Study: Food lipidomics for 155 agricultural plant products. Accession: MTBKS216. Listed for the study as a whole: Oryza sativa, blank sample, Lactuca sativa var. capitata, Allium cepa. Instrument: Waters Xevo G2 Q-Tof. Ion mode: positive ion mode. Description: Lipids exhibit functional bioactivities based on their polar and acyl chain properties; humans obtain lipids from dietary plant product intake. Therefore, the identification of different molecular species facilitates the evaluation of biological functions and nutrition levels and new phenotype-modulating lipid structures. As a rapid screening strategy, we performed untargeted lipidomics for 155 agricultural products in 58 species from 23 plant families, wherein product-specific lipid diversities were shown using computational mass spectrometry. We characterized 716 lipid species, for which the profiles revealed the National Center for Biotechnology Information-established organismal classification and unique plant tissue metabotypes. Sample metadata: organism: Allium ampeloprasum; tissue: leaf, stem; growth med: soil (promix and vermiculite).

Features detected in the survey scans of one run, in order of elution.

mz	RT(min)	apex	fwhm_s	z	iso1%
873.561	7.16	1.3e3	4	-	-
896.683	7.16	1.1e3	4	-	-
624.636	7.16	8.2e2	7	-	-
933.720	7.16	5.9e2	5	-	-
1021.828	7.16	5.8e2	3	-	-
595.456	7.16	3.8e2	7	-	-
1011.840	7.16	3.7e2	7	-	-
979.586	7.16	3.5e2	4	-	-
767.655	7.18	8.2e2	5	-	-
946.770	7.18	4.5e2	7	-	-
392.286	7.18	3.7e2	8	-	-
745.588	7.18	3.4e2	7	-	-
946.751	7.19	4.5e2	7	-	-
978.770	7.19	3.8e2	5	-	-
298.276	7.20	4.7e2	4	-	-
853.700	7.20	4.1e2	7	-	-
1472.944	7.20	4.0e2	5	-	-
599.497	7.20	3.3e2	5	-	-
982.822	7.20	2.9e2	5	-	-
873.665	7.20	2.8e2	3	-	-
746.579	7.21	3.4e2	8	-	-
275.270	7.21	3.2e2	3	-	-
870.686	7.22	3.7e2	4	-	-
190.964	7.22	2.9e2	5	-	-
188.959	7.23	8.6e2	5	-	-
881.748	7.23	6.1e2	4	-	-
896.700	7.23	5.8e2	3	-	-
576.510	7.23	2.9e2	3	-	-
888.698	7.23	2.9e2	5	-	-
841.698	7.24	8.9e2	2	-	-
783.554	7.24	6.3e2	6	-	-
892.528	7.24	4.4e2	5	-	-
864.701	7.24	4.1e2	5	-	-
756.550	7.24	3.9e2	2	-	-
896.750	7.24	3.4e2	2	-	-
757.564	7.24	3.1e2	4	-	-
635.614	7.24	2.6e2	3	-	-
537.443	7.24	9.0e2	3	-	-
534.427	7.24	7.3e2	4	-	-
1464.993	7.24	6.6e2	2	1	67
